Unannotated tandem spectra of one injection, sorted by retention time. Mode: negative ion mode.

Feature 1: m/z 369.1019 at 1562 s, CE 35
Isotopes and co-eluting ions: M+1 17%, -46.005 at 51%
m/z 323.1999 relInt 100

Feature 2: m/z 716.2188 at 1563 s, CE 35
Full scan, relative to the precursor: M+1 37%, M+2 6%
m/z 271.9321 relInt 52
m/z 314.1064 relInt 24
m/z 332.2795 relInt 16
m/z 374.2382 relInt 100
m/z 402.9561 relInt 25
m/z 492.2479 relInt 17
m/z 627.7468 relInt 20
m/z 656.2123 relInt 18
m/z 671.1183 relInt 11
m/z 684.8919 relInt 36

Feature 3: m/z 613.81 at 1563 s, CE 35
m/z 235.1743 relInt 20
m/z 394.1415 relInt 27
m/z 433.9046 relInt 28
m/z 468.3760 relInt 33
m/z 497.9505 relInt 100
m/z 525.4702 relInt 32
m/z 567.5782 relInt 62
m/z 583.2740 relInt 23
m/z 590.3290 relInt 90
m/z 594.7142 relInt 27

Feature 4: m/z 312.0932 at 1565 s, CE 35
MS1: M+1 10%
m/z 207.0333 relInt 18
m/z 222.0562 relInt 100

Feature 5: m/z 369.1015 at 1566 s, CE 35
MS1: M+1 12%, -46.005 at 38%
m/z 323.1878 relInt 100

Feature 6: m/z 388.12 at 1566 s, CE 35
m/z 161.0714 relInt 44
m/z 161.9811 relInt 19
m/z 179.0861 relInt 28
m/z 179.9234 relInt 6
m/z 298.2119 relInt 11
m/z 309.2119 relInt 6
m/z 340.8454 relInt 10
m/z 341.9868 relInt 100
m/z 352.0855 relInt 12
m/z 370.1339 relInt 17

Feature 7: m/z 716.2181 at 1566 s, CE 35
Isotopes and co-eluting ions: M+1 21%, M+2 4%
m/z 226.1337 relInt 17
m/z 313.8898 relInt 18
m/z 332.3655 relInt 18
m/z 374.3635 relInt 100
m/z 610.2188 relInt 46
m/z 621.3022 relInt 24
m/z 656.2532 relInt 13
m/z 669.7631 relInt 32
m/z 670.9562 relInt 15
m/z 698.7149 relInt 16

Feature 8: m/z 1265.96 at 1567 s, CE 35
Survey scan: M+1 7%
m/z 373.0557 relInt 11
m/z 1006.1937 relInt 25
m/z 1105.9976 relInt 100
m/z 1161.5537 relInt 8

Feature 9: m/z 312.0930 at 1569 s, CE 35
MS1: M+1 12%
m/z 207.1287 relInt 18
m/z 222.1133 relInt 100

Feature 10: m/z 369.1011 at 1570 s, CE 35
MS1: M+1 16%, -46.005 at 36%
m/z 323.1582 relInt 100

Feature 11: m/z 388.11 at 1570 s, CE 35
m/z 162.0375 relInt 54
m/z 178.9908 relInt 11
m/z 213.1356 relInt 5
m/z 227.1732 relInt 9
m/z 312.1886 relInt 6
m/z 341.2961 relInt 24
m/z 342.0699 relInt 100
m/z 344.1721 relInt 6
m/z 357.2818 relInt 9
m/z 371.2834 relInt 11

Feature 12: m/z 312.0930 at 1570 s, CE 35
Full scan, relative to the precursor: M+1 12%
m/z 207.0403 relInt 17
m/z 208.0639 relInt 7
m/z 222.0098 relInt 100
m/z 223.1075 relInt 53
m/z 270.0240 relInt 6
m/z 295.0944 relInt 6

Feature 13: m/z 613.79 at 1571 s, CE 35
m/z 264.2025 relInt 39
m/z 486.0210 relInt 50
m/z 513.8886 relInt 100
m/z 518.0916 relInt 35
m/z 542.0579 relInt 23
m/z 548.6100 relInt 21
m/z 554.2578 relInt 62
m/z 578.5677 relInt 80
m/z 596.0190 relInt 48

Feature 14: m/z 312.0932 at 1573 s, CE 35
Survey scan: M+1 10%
m/z 207.0741 relInt 15
m/z 208.0844 relInt 11
m/z 222.1457 relInt 100
m/z 223.0536 relInt 66
m/z 269.1689 relInt 8
m/z 270.1079 relInt 8

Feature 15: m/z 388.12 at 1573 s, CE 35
m/z 160.9958 relInt 14
m/z 161.9575 relInt 46
m/z 263.1498 relInt 6
m/z 305.0816 relInt 5
m/z 311.1534 relInt 4
m/z 312.3052 relInt 4
m/z 341.9095 relInt 100
m/z 345.2738 relInt 4
m/z 349.9769 relInt 6
m/z 352.0702 relInt 11

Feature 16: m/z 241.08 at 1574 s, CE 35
m/z 109.0282 relInt 8
m/z 125.0168 relInt 94
m/z 151.0001 relInt 100
m/z 181.0606 relInt 19
m/z 185.1060 relInt 13
m/z 194.8891 relInt 16
m/z 196.9469 relInt 37
m/z 198.0438 relInt 29
m/z 205.2067 relInt 13
m/z 223.1235 relInt 50

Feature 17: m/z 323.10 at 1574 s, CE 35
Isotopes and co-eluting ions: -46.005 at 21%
m/z 101.1020 relInt 9
m/z 119.0412 relInt 27
m/z 160.8219 relInt 25
m/z 233.0676 relInt 25
m/z 263.0927 relInt 11
m/z 277.0570 relInt 65
m/z 278.8370 relInt 8
m/z 287.0995 relInt 8
m/z 305.2224 relInt 100
m/z 308.7903 relInt 7

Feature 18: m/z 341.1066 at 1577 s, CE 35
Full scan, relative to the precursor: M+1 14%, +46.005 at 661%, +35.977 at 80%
m/z 142.9974 relInt 15
m/z 161.1876 relInt 16
m/z 247.2010 relInt 15
m/z 248.7955 relInt 13
m/z 266.9071 relInt 21
m/z 281.0946 relInt 15
m/z 295.1109 relInt 100
m/z 297.1094 relInt 50
m/z 305.6839 relInt 37
m/z 322.8029 relInt 24

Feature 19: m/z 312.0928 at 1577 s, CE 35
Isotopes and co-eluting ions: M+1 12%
m/z 178.1326 relInt 4
m/z 206.9774 relInt 18
m/z 208.0469 relInt 15
m/z 222.0027 relInt 100
m/z 223.0424 relInt 75
m/z 269.1168 relInt 4
m/z 294.9180 relInt 9

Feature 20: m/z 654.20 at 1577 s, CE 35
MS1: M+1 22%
m/z 312.0519 relInt 100
m/z 474.2326 relInt 11
m/z 522.5901 relInt 11
m/z 559.5454 relInt 29
m/z 565.8626 relInt 11
m/z 593.7266 relInt 7
m/z 598.6667 relInt 16
m/z 607.6609 relInt 60
m/z 621.9799 relInt 48
m/z 631.5203 relInt 38

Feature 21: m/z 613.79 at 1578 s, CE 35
m/z 314.9261 relInt 23
m/z 493.9520 relInt 33
m/z 522.9557 relInt 26
m/z 527.3749 relInt 32
m/z 544.4506 relInt 13
m/z 568.1992 relInt 90
m/z 569.3638 relInt 17
m/z 577.6196 relInt 31
m/z 595.9388 relInt 100

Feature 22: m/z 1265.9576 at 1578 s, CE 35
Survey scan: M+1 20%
m/z 1006.3497 relInt 72
m/z 1105.4097 relInt 11
m/z 1106.1212 relInt 100

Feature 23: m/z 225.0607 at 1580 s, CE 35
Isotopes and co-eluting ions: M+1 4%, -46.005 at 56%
m/z 178.9318 relInt 100
m/z 181.1369 relInt 36
m/z 207.0475 relInt 13

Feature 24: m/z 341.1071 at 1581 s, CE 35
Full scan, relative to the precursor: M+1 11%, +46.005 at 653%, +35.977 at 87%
m/z 161.0691 relInt 14
m/z 179.1306 relInt 34
m/z 215.1132 relInt 13
m/z 280.1829 relInt 48
m/z 294.9662 relInt 100
m/z 296.9783 relInt 33
m/z 305.0795 relInt 16
m/z 313.0196 relInt 70
m/z 323.1692 relInt 69
m/z 325.8174 relInt 17

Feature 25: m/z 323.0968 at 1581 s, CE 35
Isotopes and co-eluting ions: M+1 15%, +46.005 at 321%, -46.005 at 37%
m/z 100.9956 relInt 26
m/z 161.1472 relInt 15
m/z 179.1345 relInt 24
m/z 200.8767 relInt 14
m/z 231.0369 relInt 24
m/z 245.0750 relInt 36
m/z 277.1273 relInt 100
m/z 278.0884 relInt 14
m/z 278.8378 relInt 33
m/z 305.2328 relInt 31

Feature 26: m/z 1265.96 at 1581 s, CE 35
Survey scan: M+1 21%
m/z 643.5801 relInt 16
m/z 1005.8379 relInt 18
m/z 1106.1354 relInt 100

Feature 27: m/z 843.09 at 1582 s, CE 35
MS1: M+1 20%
m/z 679.3074 relInt 15
m/z 722.7425 relInt 17
m/z 755.8412 relInt 23
m/z 774.2935 relInt 100
m/z 781.1479 relInt 15
m/z 796.7695 relInt 34
m/z 811.8879 relInt 25

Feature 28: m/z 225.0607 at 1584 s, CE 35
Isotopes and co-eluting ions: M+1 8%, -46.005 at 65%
m/z 179.0015 relInt 100
m/z 180.9762 relInt 39
m/z 207.0672 relInt 11

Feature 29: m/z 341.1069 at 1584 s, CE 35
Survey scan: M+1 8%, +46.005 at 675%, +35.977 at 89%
m/z 186.1195 relInt 24
m/z 199.8870 relInt 28
m/z 217.0664 relInt 58
m/z 279.9107 relInt 27
m/z 295.0993 relInt 44
m/z 297.0791 relInt 100
m/z 297.9385 relInt 60
m/z 313.1342 relInt 38
m/z 323.1249 relInt 83
m/z 325.0596 relInt 48

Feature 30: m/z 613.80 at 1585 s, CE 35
m/z 300.2794 relInt 21
m/z 357.0797 relInt 52
m/z 382.9286 relInt 37
m/z 457.0789 relInt 33
m/z 569.1097 relInt 32
m/z 569.9669 relInt 29
m/z 577.9418 relInt 49
m/z 578.6362 relInt 54
m/z 595.0410 relInt 100
m/z 596.6219 relInt 70

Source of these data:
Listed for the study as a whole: food metagenome, blank sample
MS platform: LTQ-FT (Thermo Fisher Scientific)
Run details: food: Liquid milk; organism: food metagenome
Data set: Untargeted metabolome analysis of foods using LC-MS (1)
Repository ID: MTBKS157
